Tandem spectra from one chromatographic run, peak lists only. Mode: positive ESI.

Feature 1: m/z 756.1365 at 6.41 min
1) pic 184.0724 intensité 999
2) pic 496.3392 intensité 64
3) pic 696.4366 intensité 28

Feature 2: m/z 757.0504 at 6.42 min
1) pic 86.0981 intensité 24
2) pic 124.9986 intensité 48
3) pic 184.0723 intensité 999
4) pic 185.0765 intensité 119
5) pic 186.0717 intensité 21
6) pic 575.5242 intensité 36
7) pic 598.5102 intensité 28
8) pic 732.5572 intensité 51
9) pic 733.5698 intensité 41
10) pic 754.5272 intensité 78
11) pic 755.5393 intensité 104
12) pic 757.0520 intensité 270

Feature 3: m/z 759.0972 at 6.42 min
1) pic 86.0978 intensité 46
2) pic 125.0002 intensité 101
3) pic 184.0729 intensité 999
4) pic 184.9625 intensité 35
5) pic 185.0754 intensité 136
6) pic 496.3377 intensité 35
7) pic 756.1306 intensité 61
8) pic 757.1302 intensité 43

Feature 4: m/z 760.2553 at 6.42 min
1) pic 86.0978 intensité 29
2) pic 125.0002 intensité 62
3) pic 184.0728 intensité 999
4) pic 185.0759 intensité 382
5) pic 186.0775 intensité 119
6) pic 758.1291 intensité 41

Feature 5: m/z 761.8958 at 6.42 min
1) pic 124.9999 intensité 32
2) pic 184.0731 intensité 999
3) pic 185.0759 intensité 472
4) pic 186.0775 intensité 360
5) pic 187.0800 intensité 49
6) pic 759.1310 intensité 54

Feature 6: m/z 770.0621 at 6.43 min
1) pic 146.9808 intensité 32
2) pic 184.0728 intensité 390
3) pic 575.4977 intensité 39
4) pic 579.5276 intensité 31
5) pic 580.5339 intensité 231
6) pic 581.5380 intensité 64
7) pic 597.4783 intensité 134
8) pic 598.4858 intensité 74
9) pic 721.4730 intensité 134
10) pic 722.4716 intensité 107
11) pic 758.5609 intensité 999
12) pic 759.5635 intensité 848
13) pic 760.5690 intensité 74
14) pic 770.0535 intensité 135

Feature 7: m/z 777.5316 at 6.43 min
1) pic 184.0734 intensité 28
2) pic 319.1907 intensité 12
3) pic 478.3260 intensité 120
4) pic 502.3270 intensité 136
5) pic 575.5000 intensité 47
6) pic 637.4183 intensité 20
7) pic 649.4202 intensité 60
8) pic 664.2674 intensité 31
9) pic 719.5958 intensité 12
10) pic 737.4378 intensité 32
11) pic 758.5612 intensité 39
12) pic 758.5909 intensité 18
13) pic 760.5767 intensité 10
14) pic 777.5361 intensité 999

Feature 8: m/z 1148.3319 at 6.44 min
1) pic 184.0714 intensité 77
2) pic 597.4807 intensité 33
3) pic 721.4692 intensité 77
4) pic 758.5645 intensité 766
5) pic 759.5718 intensité 62
6) pic 780.5448 intensité 999
7) pic 781.5511 intensité 63
8) pic 1148.3262 intensité 231

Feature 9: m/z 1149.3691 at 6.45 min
1) pic 184.0731 intensité 84
2) pic 758.5635 intensité 999
3) pic 759.5647 intensité 185
4) pic 760.5733 intensité 30
5) pic 780.5444 intensité 159
6) pic 781.5446 intensité 149
7) pic 782.5616 intensité 480
8) pic 783.5663 intensité 30

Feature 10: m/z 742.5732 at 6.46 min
1) pic 184.0728 intensité 153
2) pic 313.2714 intensité 39
3) pic 314.2785 intensité 50
4) pic 315.2801 intensité 26
5) pic 599.5037 intensité 98
6) pic 600.5035 intensité 151
7) pic 601.5071 intensité 999

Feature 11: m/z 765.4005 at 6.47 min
1) pic 184.0716 intensité 29
2) pic 579.5320 intensité 161
3) pic 580.5349 intensité 999
4) pic 623.4990 intensité 75
5) pic 624.5043 intensité 831

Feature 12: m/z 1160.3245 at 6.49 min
1) pic 184.0720 intensité 86
2) pic 597.4809 intensité 36
3) pic 721.4713 intensité 81
4) pic 722.4941 intensité 37
5) pic 758.5654 intensité 743
6) pic 759.5612 intensité 122
7) pic 780.5486 intensité 999
8) pic 781.5582 intensité 286
9) pic 782.5626 intensité 357
10) pic 784.5806 intensité 31
11) pic 785.5859 intensité 41
12) pic 804.5443 intensité 422
13) pic 805.5540 intensité 33
14) pic 1160.3292 intensité 624

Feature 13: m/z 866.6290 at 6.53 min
1) pic 184.0730 intensité 108
2) pic 808.5806 intensité 999
3) pic 866.6343 intensité 172

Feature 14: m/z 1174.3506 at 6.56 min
1) pic 184.0731 intensité 166
2) pic 746.5663 intensité 175
3) pic 758.5663 intensité 787
4) pic 759.5701 intensité 217
5) pic 780.5477 intensité 524
6) pic 781.5508 intensité 179
7) pic 782.5633 intensité 394
8) pic 783.5654 intensité 106
9) pic 784.5812 intensité 999
10) pic 785.5808 intensité 167
11) pic 806.5641 intensité 955
12) pic 807.5649 intensité 138
13) pic 808.5795 intensité 252
14) pic 1174.3461 intensité 568

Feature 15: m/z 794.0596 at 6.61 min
1) pic 184.0734 intensité 269
2) pic 185.0763 intensité 35
3) pic 780.5446 intensité 21
4) pic 784.5814 intensité 667
5) pic 785.5849 intensité 999
6) pic 786.5881 intensité 501

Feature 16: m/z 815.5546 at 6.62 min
1) pic 184.0727 intensité 139
2) pic 478.3309 intensité 20
3) pic 504.3501 intensité 19
4) pic 528.3381 intensité 21
5) pic 630.5551 intensité 83
6) pic 632.5097 intensité 20
7) pic 687.4351 intensité 21
8) pic 756.4878 intensité 44
9) pic 757.5500 intensité 25
10) pic 757.5773 intensité 28
11) pic 784.5778 intensité 22
12) pic 785.5816 intensité 20
13) pic 808.5680 intensité 17
14) pic 815.5640 intensité 999

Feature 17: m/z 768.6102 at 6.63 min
1) pic 184.0736 intensité 999
2) pic 185.0772 intensité 186
3) pic 186.0780 intensité 66
4) pic 579.5305 intensité 337
5) pic 625.5170 intensité 47
6) pic 626.5167 intensité 91
7) pic 627.5209 intensité 730
8) pic 709.4717 intensité 39
9) pic 753.5811 intensité 45
10) pic 758.5687 intensité 44
11) pic 759.5660 intensité 128
12) pic 760.5706 intensité 115
13) pic 761.5779 intensité 39
14) pic 766.1187 intensité 46

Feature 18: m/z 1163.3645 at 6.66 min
1) pic 184.0733 intensité 87
2) pic 731.6091 intensité 31
3) pic 758.5652 intensité 527
4) pic 759.5632 intensité 87
5) pic 782.5586 intensité 38
6) pic 783.5649 intensité 22
7) pic 784.5786 intensité 999
8) pic 785.5856 intensité 119
9) pic 808.5747 intensité 24

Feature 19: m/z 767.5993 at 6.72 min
1) pic 124.9999 intensité 25
2) pic 184.0732 intensité 999
3) pic 185.0763 intensité 187
4) pic 526.3265 intensité 21
5) pic 527.3305 intensité 39
6) pic 625.5157 intensité 25
7) pic 626.5182 intensité 332
8) pic 758.5635 intensité 39
9) pic 759.5645 intensité 30
10) pic 765.1163 intensité 44

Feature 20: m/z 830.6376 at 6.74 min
1) pic 184.0731 intensité 118
2) pic 647.4993 intensité 41
3) pic 771.4896 intensité 47
4) pic 772.5811 intensité 999
5) pic 830.6324 intensité 136

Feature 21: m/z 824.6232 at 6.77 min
1) pic 184.0733 intensité 166
2) pic 766.5701 intensité 999

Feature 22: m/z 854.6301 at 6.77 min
1) pic 184.0729 intensité 110
2) pic 796.5798 intensité 999
3) pic 854.6323 intensité 205

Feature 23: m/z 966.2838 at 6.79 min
1) pic 184.0729 intensité 92
2) pic 772.5773 intensité 999
3) pic 966.2905 intensité 140

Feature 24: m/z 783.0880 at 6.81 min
1) pic 125.0013 intensité 33
2) pic 146.9817 intensité 40
3) pic 184.0742 intensité 999
4) pic 185.0771 intensité 42
5) pic 577.5221 intensité 72
6) pic 599.4961 intensité 167
7) pic 600.5059 intensité 63
8) pic 723.4890 intensité 197
9) pic 724.4935 intensité 64
10) pic 724.5164 intensité 33
11) pic 758.5699 intensité 36
12) pic 760.5690 intensité 34
13) pic 772.5914 intensité 23
14) pic 781.5475 intensité 31

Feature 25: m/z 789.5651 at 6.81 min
1) pic 184.0735 intensité 564
2) pic 185.0786 intensité 63
3) pic 186.0780 intensité 44
4) pic 437.3098 intensité 42
5) pic 604.5462 intensité 56
6) pic 606.4783 intensité 40
7) pic 729.4686 intensité 66
8) pic 730.4861 intensité 274
9) pic 731.6048 intensité 999
10) pic 760.5780 intensité 150
11) pic 761.5760 intensité 51
12) pic 772.5768 intensité 61
13) pic 783.5823 intensité 68
14) pic 784.5710 intensité 191

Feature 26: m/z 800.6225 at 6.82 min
1) pic 184.0745 intensité 275
2) pic 185.0776 intensité 28
3) pic 742.5709 intensité 999
4) pic 772.5789 intensité 21

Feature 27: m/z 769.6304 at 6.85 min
1) pic 184.0735 intensité 674
2) pic 185.0761 intensité 115
3) pic 628.5343 intensité 55
4) pic 760.5807 intensité 999
5) pic 761.5843 intensité 877
6) pic 762.5862 intensité 36

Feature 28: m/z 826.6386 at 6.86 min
1) pic 184.0726 intensité 134
2) pic 768.5839 intensité 999
3) pic 826.6386 intensité 184

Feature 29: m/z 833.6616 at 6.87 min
1) pic 146.9827 intensité 27
2) pic 184.0730 intensité 999
3) pic 185.0772 intensité 26
4) pic 649.5025 intensité 54
5) pic 650.5167 intensité 271
6) pic 734.5608 intensité 56
7) pic 760.5767 intensité 162
8) pic 761.5740 intensité 25
9) pic 773.5029 intensité 69
10) pic 774.5082 intensité 335
11) pic 775.5938 intensité 106
12) pic 815.6334 intensité 46
13) pic 830.9170 intensité 40

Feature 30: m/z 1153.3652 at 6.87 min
1) pic 184.0723 intensité 156
2) pic 724.4915 intensité 39
3) pic 744.5952 intensité 37
4) pic 760.5801 intensité 999
5) pic 761.5853 intensité 998
6) pic 762.5876 intensité 280
7) pic 763.5904 intensité 96
8) pic 769.6074 intensité 38
9) pic 782.5638 intensité 271
10) pic 783.5661 intensité 317
11) pic 784.5730 intensité 517
12) pic 785.5707 intensité 349
13) pic 786.5845 intensité 145
14) pic 1153.3579 intensité 532

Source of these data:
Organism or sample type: Homo sapiens
Study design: Fasted plasma from bipolar disorder patients and healthy controls was profiled by lipidomics after a 7-day diet journaling period. The aim is to find differences in lipid concentrations between bipolar and control subjects while correcting for diet, age, gender and medication.
Sample: method: positive mode QTOF; material: fasted plasma; clinical group: healthy control
Study: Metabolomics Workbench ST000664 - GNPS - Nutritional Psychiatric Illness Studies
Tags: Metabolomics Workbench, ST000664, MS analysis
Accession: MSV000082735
